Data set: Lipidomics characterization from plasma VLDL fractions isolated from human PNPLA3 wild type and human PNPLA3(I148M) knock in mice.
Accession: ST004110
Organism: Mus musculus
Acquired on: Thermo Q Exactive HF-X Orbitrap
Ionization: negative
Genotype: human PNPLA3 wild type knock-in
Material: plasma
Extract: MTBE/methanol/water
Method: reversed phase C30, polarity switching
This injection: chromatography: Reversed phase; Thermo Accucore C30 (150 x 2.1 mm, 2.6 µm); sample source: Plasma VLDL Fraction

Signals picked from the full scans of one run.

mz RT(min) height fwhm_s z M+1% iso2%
455.152 13.22 1.2e5 22 - - -
793.631 13.22 1.1e5 16 - - -
458.895 13.22 9.2e4 19 - - -
772.959 13.22 8.8e4 18 - - -
534.867 13.22 8.2e4 4 - - -
554.939 13.22 7.7e4 11 - - -
795.593 13.22 7.6e4 4 - - -
209.154 13.22 7.2e4 34 - - -
1069.554 13.22 6.9e4 12 - - -
460.892 13.22 6.3e4 15 - - -
299.919 13.24 1.7e5 7 - - -
212.979 13.24 1.7e5 30 - - -
350.867 13.24 1.5e5 4 - - -
552.942 13.24 1.3e5 22 - - -
248.830 13.24 1.1e5 37 - - -
770.962 13.24 1.1e5 19 - - -
414.125 13.24 1.1e5 17 - - -
232.932 13.24 1.1e5 7 - - -
642.807 13.24 8.8e4 61 - - -
590.898 13.24 8.6e4 32 - - -
540.924 13.24 8.4e4 26 - - -
372.127 13.24 8.4e4 41 - - -
556.872 13.24 7.9e4 16 - - -
522.910 13.24 7.4e4 29 - - -
688.786 13.24 5.4e4 4 - - -
372.114 13.25 1.9e5 23 - - -
287.070 13.25 1.5e5 18 - - -
814.601 13.25 1.4e5 18 - - -
652.829 13.25 1.1e5 80 - - -
299.098 13.27 1.9e5 19 - - -
248.937 13.27 1.5e5 8 - - -
507.208 13.27 1.0e5 43 - - -
399.150 13.27 9.2e4 7 - - -
411.385 13.27 7.8e4 91 - - -
527.467 13.27 7.1e4 13 - - -
202.918 13.27 6.2e4 12 - - -
584.906 13.28 2.1e5 75 - - -
656.823 13.28 1.4e5 19 - - -
249.964 13.28 1.3e5 14 - - -
610.843 13.28 8.5e4 57 - - -
608.847 13.30 1.7e5 35 - - -
413.091 13.31 8.9e4 23 - - -
280.090 13.31 8.9e4 62 - - -
719.588 13.31 7.2e4 33 - - -
219.098 13.31 6.9e4 7 - - -
244.107 13.31 5.0e4 8 - - -
285.909 13.33 6.8e4 28 - - -
200.919 13.34 7.6e4 17 - - -
358.086 13.34 7.5e4 9 - - -
573.892 13.36 6.0e4 12 - - -
237.076 13.37 1.0e5 66 - - -
325.184 13.37 9.7e4 14 - - -
634.881 13.37 7.1e4 17 - - -
249.964 13.40 1.3e5 6 - - -
514.921 13.40 8.5e4 7 - - -
262.990 13.40 7.9e4 9 - - -
245.989 13.40 7.0e4 16 - - -
762.605 13.40 5.4e4 8 - - -
654.826 13.42 1.6e5 62 - - -
249.010 13.43 1.5e5 12 - - -
248.937 13.45 1.4e5 8 - - -
249.120 13.45 9.6e4 21 - - -
231.110 13.45 5.4e4 9 - - -
249.964 13.46 1.2e5 7 - - -
362.941 13.46 6.1e4 29 - - -
658.821 13.46 6.0e4 9 - - -
311.169 13.49 8.9e4 29 - - -
793.631 13.49 6.9e4 8 - - -
242.177 13.51 1.1e5 43 - - -
735.583 13.51 7.3e4 29 - - -
301.526 13.51 7.3e4 12 - - -
708.547 13.52 1.2e5 8 - - -
231.048 13.52 8.7e4 18 - - -
756.946 13.54 1.0e5 19 - - -
339.905 13.54 9.6e4 68 - - -
582.882 13.54 5.8e4 6 - - -
486.952 13.54 5.3e4 11 - - -
224.957 13.55 1.2e5 25 - - -
624.860 13.55 1.1e5 10 - - -
249.014 13.55 1.1e5 20 - - -
770.961 13.55 7.4e4 12 - - -
303.914 13.57 7.8e4 39 - - -
278.111 13.57 7.4e4 35 - - -
346.997 13.58 8.7e4 22 - - -
481.464 13.58 6.5e4 6 - - -
492.856 13.58 5.0e4 6 - - -
249.214 13.60 8.3e4 7 - - -
239.903 13.60 5.9e4 13 - - -
249.220 13.61 6.2e4 8 - - -
472.936 13.64 6.0e4 13 - - -
372.127 13.66 7.1e4 16 - - -
249.964 13.67 1.0e5 13 - - -
393.943 13.67 5.4e4 9 - - -
386.131 13.67 5.0e4 8 - - -
314.909 13.70 1.0e5 11 - - -
230.041 13.70 8.5e4 112 - - -
202.918 13.70 7.1e4 12 - - -
582.882 13.70 6.9e4 10 - - -
816.577 13.71 7.0e4 5 - - -
602.853 13.71 6.6e4 9 - - -
325.184 13.73 8.2e4 46 - - -
248.928 13.74 7.2e4 6 - - -
582.909 13.76 6.5e4 11 - - -
232.932 13.77 9.3e4 11 - - -
313.046 13.77 5.4e4 7 - - -
757.647 13.79 1.9e5 14 1 52 -
702.509 13.79 8.5e4 11 - - -
299.919 13.79 8.1e4 5 - - -
317.097 13.79 7.7e4 10 - - -
235.919 13.79 6.2e4 9 - - -
231.110 13.79 5.4e4 5 - - -
249.964 13.80 1.1e5 6 - - -
355.087 13.82 8.3e4 27 - - -
245.989 13.82 7.3e4 8 - - -
209.154 13.82 7.0e4 9 - - -
315.082 13.82 6.7e4 12 - - -
249.117 13.83 8.4e4 35 - - -
758.943 13.83 5.2e4 9 - - -
262.990 13.85 9.1e4 66 - - -
825.635 13.85 7.7e4 14 - - -
586.838 13.85 7.3e4 11 - - -
709.647 13.85 6.9e4 10 - - -
640.811 13.86 1.0e5 27 - - -
224.953 13.89 1.2e5 27 - - -
248.827 13.89 1.0e5 73 - - -
353.955 13.89 8.3e4 41 - - -
290.120 13.91 5.2e4 9 - - -
238.008 13.92 9.7e4 20 - - -
756.946 13.92 7.7e4 20 - - -
482.958 13.92 7.5e4 26 - - -
212.965 13.92 7.0e4 4 - - -
770.961 13.94 7.4e4 18 - - -
393.944 13.94 6.9e4 9 - - -
219.098 13.94 6.3e4 14 - - -
775.597 13.95 7.3e4 4 - - -
500.906 13.97 7.3e4 5 - - -
218.078 13.98 6.7e4 8 - - -
778.562 14.01 1.7e5 11 1 47 -
249.964 14.01 1.2e5 10 - - -
616.870 14.01 7.9e4 47 - - -
403.093 14.01 7.8e4 43 - - -
414.125 14.02 8.3e4 9 - - -
689.584 14.02 5.0e4 11 - - -
455.411 14.04 7.3e4 61 - - -
288.936 14.04 5.7e4 6 - - -
552.943 14.05 8.6e4 72 - - -
243.060 14.07 1.1e5 133 - - -
315.082 14.07 7.7e4 57 - - -
638.813 14.07 6.5e4 11 - - -
472.936 14.07 5.6e4 10 - - -
369.103 14.08 9.2e4 95 - - -
458.895 14.08 7.2e4 10 - - -
428.102 14.08 6.0e4 9 - - -
793.630 14.08 5.4e4 5 - - -
300.082 14.10 7.5e4 10 - - -
202.918 14.10 7.2e4 15 - - -
212.911 14.11 1.5e5 14 - - -
249.964 14.11 1.2e5 12 - - -
280.090 14.11 7.8e4 18 - - -
253.145 14.11 7.1e4 23 - - -
642.807 14.11 7.0e4 34 - - -
736.582 14.11 4.9e4 5 - - -
872.564 14.13 1.4e5 10 - - -
317.097 14.13 1.1e5 14 - - -
278.111 14.13 7.6e4 12 - - -
840.946 14.14 7.7e4 8 - - -
386.130 14.14 6.3e4 14 - - -
212.965 14.14 6.2e4 7 - - -
602.854 14.14 5.3e4 10 - - -
224.956 14.16 1.3e5 29 - - -
610.843 14.19 8.2e4 21 - - -
590.898 14.19 6.5e4 4 - - -
229.108 14.19 5.0e4 15 - - -
731.623 14.20 1.1e5 21 - - -
472.912 14.20 5.2e4 6 - - -
249.009 14.21 1.5e5 10 - - -
247.795 14.21 9.3e4 20 - - -
658.820 14.21 7.6e4 47 - - -
237.076 14.21 7.5e4 45 - - -
350.868 14.23 1.7e5 7 - - -
259.936 14.23 6.9e4 10 - - -
260.916 14.23 5.1e4 7 - - -
790.540 14.24 1.3e5 6 1 43 -
249.964 14.24 1.2e5 8 - - -
362.942 14.24 7.0e4 11 - - -
301.526 14.24 6.7e4 12 - - -
376.068 14.24 6.4e4 7 - - -
500.907 14.26 7.1e4 6 - - -
300.081 14.27 9.3e4 31 - - -
202.918 14.27 8.0e4 28 - - -
640.811 14.27 7.8e4 17 - - -
372.902 14.27 5.1e4 11 - - -
582.882 14.29 7.5e4 12 - - -
245.989 14.29 7.4e4 16 - - -
414.985 14.29 5.0e4 11 - - -
225.897 14.30 8.1e4 10 - - -
239.903 14.30 7.7e4 17 - - -
371.902 14.30 6.7e4 7 - - -
762.602 14.30 5.2e4 12 - - -
329.158 14.33 7.3e4 5 - - -
770.962 14.33 7.1e4 17 - - -
709.648 14.33 5.6e4 18 - - -
467.948 14.33 5.5e4 9 - - -
507.207 14.35 9.6e4 44 - - -
472.936 14.35 8.8e4 12 - - -
248.830 14.36 1.0e5 22 - - -
922.581 14.36 8.6e4 6 - - -
249.119 14.38 9.7e4 22 - - -
235.919 14.39 7.8e4 73 - - -
602.854 14.39 6.7e4 12 - - -
466.945 14.39 6.0e4 10 - - -
857.604 14.41 6.8e4 8 - - -
840.947 14.41 6.7e4 24 - - -
313.047 14.41 6.6e4 13 - - -
719.587 14.41 6.1e4 13 - - -
494.853 14.41 5.0e4 12 - - -
756.946 14.42 9.1e4 38 - - -
581.528 14.42 7.6e4 11 - - -
280.090 14.42 6.1e4 5 - - -
731.623 14.42 6.0e4 5 - - -
248.730 14.44 1.1e5 19 - - -
414.125 14.44 7.5e4 29 - - -
457.167 14.44 6.2e4 20 - - -
527.468 14.44 5.5e4 6 - - -
688.958 14.45 9.7e4 47 - - -
456.898 14.45 6.0e4 10 - - -
425.400 14.47 1.1e5 88 - - -
355.087 14.47 1.1e5 46 - - -
540.924 14.47 8.3e4 7 - - -
758.943 14.47 6.3e4 17 - - -
1044.858 14.48 1.5e5 6 - - -
247.984 14.48 8.8e4 10 - - -
358.087 14.48 7.8e4 30 - - -
458.895 14.48 7.3e4 6 - - -
482.958 14.50 1.1e5 21 - - -
249.214 14.50 7.8e4 9 - - -
301.526 14.50 6.1e4 22 - - -
634.882 14.50 5.3e4 10 - - -
236.930 14.51 1.9e5 14 - - -
299.919 14.51 1.6e5 5 - - -
207.931 14.51 1.5e5 12 - - -
224.952 14.51 1.2e5 22 - - -
317.965 14.51 1.2e5 6 - - -
232.932 14.51 9.8e4 11 - - -
540.858 14.51 9.1e4 26 - - -
640.626 14.51 8.7e4 7 - - -
492.856 14.51 5.9e4 14 - - -
249.118 14.54 9.5e4 35 - - -
495.479 14.54 5.4e4 10 - - -
231.048 14.56 6.5e4 41 - - -
413.091 14.56 6.0e4 11 - - -
248.831 14.57 9.4e4 10 - - -
814.602 14.57 9.0e4 39 - - -
652.829 14.57 8.7e4 54 - - -
472.936 14.57 6.8e4 8 - - -
249.963 14.59 1.2e5 7 - - -
224.955 14.59 1.1e5 8 - - -
550.945 14.59 1.0e5 42 - - -
582.909 14.59 9.3e4 104 - - -
301.115 14.59 8.3e4 8 - - -
500.907 14.59 7.8e4 25 - - -
325.184 14.59 6.9e4 12 - - -
290.119 14.60 8.4e4 39 - - -
203.060 14.60 7.4e4 15 - - -
231.110 14.60 5.2e4 7 - - -
250.160 14.61 1.0e5 83 - - -
278.111 14.61 9.0e4 20 - - -
550.881 14.61 8.8e4 31 - - -
245.989 14.61 8.7e4 5 - - -
247.794 14.61 8.6e4 15 - - -
342.053 14.61 7.4e4 21 - - -
212.965 14.63 6.8e4 7 - - -
216.118 14.64 7.0e4 22 - - -
562.874 14.66 1.4e5 10 - - -
339.905 14.66 9.6e4 56 - - -
1017.837 14.66 7.3e4 5 - - -
511.474 14.66 6.7e4 9 - - -
793.631 14.66 6.4e4 16 - - -
590.897 14.66 5.6e4 10 - - -
227.028 14.66 5.5e4 12 - - -
640.810 14.67 7.0e4 18 - - -
467.949 14.67 6.0e4 5 - - -
400.109 14.67 5.3e4 10 - - -
249.964 14.69 1.8e5 7 - - -
898.580 14.69 1.1e5 10 - - -
582.881 14.69 8.8e4 11 - - -
709.647 14.73 8.9e4 21 - - -
225.897 14.73 8.4e4 16 - - -
357.153 14.73 7.6e4 16 - - -
586.837 14.73 6.4e4 12 - - -
288.936 14.73 5.8e4 11 - - -
346.998 14.75 8.8e4 16 - - -
218.078 14.75 7.7e4 21 - - -
209.154 14.76 6.7e4 21 - - -
1007.898 14.76 5.5e4 5 - - -
259.936 14.78 9.2e4 28 - - -
313.047 14.78 5.5e4 11 - - -
285.909 14.79 9.1e4 48 - - -
1096.854 14.79 6.1e4 6 - - -
731.625 14.79 6.0e4 9 - - -
232.932 14.81 9.0e4 9 - - -
248.933 14.81 7.4e4 13 - - -
701.584 14.81 6.8e4 10 - - -
239.903 14.81 6.0e4 6 - - -
642.807 14.82 6.9e4 7 - - -
458.895 14.82 4.9e4 5 - - -
248.827 14.83 9.1e4 6 - - -
455.151 14.83 8.4e4 9 - - -
690.955 14.83 6.8e4 7 - - -
659.467 14.83 5.3e4 12 - - -
536.864 14.85 8.5e4 41 - - -
280.090 14.85 7.8e4 21 - - -
350.867 14.86 1.7e5 4 - - -
742.541 14.86 1.7e5 10 1 53 -
287.069 14.86 1.0e5 37 - - -
371.902 14.86 5.9e4 7 - - -
301.115 14.88 5.3e4 9 - - -
249.964 14.89 1.2e5 11 - - -
224.951 14.91 1.4e5 24 - - -
325.184 14.91 9.7e4 26 - - -
202.918 14.91 7.0e4 14 - - -
208.072 14.91 6.3e4 8 - - -
301.527 14.91 5.6e4 4 - - -
262.990 14.94 9.2e4 11 - - -
329.158 14.94 7.0e4 27 - - -
249.964 14.95 1.1e5 6 - - -
224.955 14.97 9.1e4 7 - - -
701.585 14.97 5.8e4 4 - - -
216.118 14.97 5.7e4 8 - - -
249.009 14.98 1.6e5 19 - - -
248.730 15.00 1.3e5 8 - - -
372.127 15.00 9.5e4 58 - - -
227.028 15.00 5.2e4 9 - - -
249.214 15.01 1.0e5 6 - - -
218.078 15.01 6.1e4 6 - - -
278.111 15.03 8.7e4 4 - - -
511.474 15.03 6.1e4 7 - - -
856.608 15.04 1.4e5 17 1 61 -
247.794 15.04 9.8e4 27 - - -
288.936 15.04 7.9e4 26 - - -
540.858 15.04 7.9e4 7 - - -
355.087 15.04 6.0e4 11 - - -
840.946 15.04 5.7e4 8 - - -
238.008 15.06 9.1e4 35 - - -
774.545 15.06 7.1e4 4 - - -
393.943 15.06 6.9e4 11 - - -
514.922 15.06 5.9e4 11 - - -
554.874 15.07 7.2e4 11 - - -
357.116 15.08 9.9e4 29 - - -
301.115 15.08 7.6e4 24 - - -
507.208 15.10 8.7e4 10 - - -
287.069 15.10 6.9e4 11 - - -
455.411 15.10 5.5e4 9 - - -
203.060 15.10 5.1e4 24 - - -
495.479 15.10 5.0e4 11 - - -
249.964 15.11 1.2e5 11 - - -
701.587 15.11 7.7e4 9 - - -
719.587 15.11 6.9e4 11 - - -
688.957 15.11 6.1e4 5 - - -
709.648 15.13 6.4e4 8 - - -
247.983 15.14 7.9e4 9 - - -
348.859 15.16 2.0e5 6 - - -
258.916 15.16 1.4e5 5 - - -
390.871 15.16 1.3e5 6 - - -
538.926 15.17 9.2e4 28 - - -
259.936 15.17 8.0e4 20 - - -
414.125 15.17 6.4e4 13 - - -
231.110 15.19 8.9e4 15 - - -
582.882 15.19 8.2e4 24 - - -
458.895 15.19 6.0e4 14 - - -
301.524 15.19 5.2e4 9 - - -
350.868 15.20 2.2e5 8 - - -
249.023 15.20 1.5e5 99 - - -
225.897 15.20 1.4e5 6 - - -
249.118 15.20 9.9e4 73 - - -
237.076 15.20 8.8e4 44 - - -
814.602 15.20 8.0e4 16 - - -
317.966 15.20 7.9e4 5 - - -
439.416 15.22 1.4e5 101 - - -
248.937 15.22 1.2e5 7 - - -
640.810 15.22 6.8e4 25 - - -
552.942 15.22 6.8e4 16 - - -
230.098 15.22 5.7e4 10 - - -
550.880 15.23 7.9e4 43 - - -
235.919 15.25 8.3e4 23 - - -
758.943 15.25 6.7e4 10 - - -
550.945 15.26 1.1e5 44 - - -
250.160 15.26 7.4e4 7 - - -
218.078 15.26 6.7e4 8 - - -
249.964 15.28 1.2e5 11 - - -
346.997 15.28 6.3e4 22 - - -
443.151 15.29 9.0e4 25 - - -
266.910 15.29 5.5e4 9 - - -
247.795 15.31 8.9e4 6 - - -
590.898 15.31 6.3e4 11 - - -
243.060 15.32 9.3e4 59 - - -
300.081 15.32 8.5e4 26 - - -
776.561 15.33 8.8e4 6 - - -
770.961 15.33 6.5e4 15 - - -
534.932 15.33 5.8e4 9 - - -
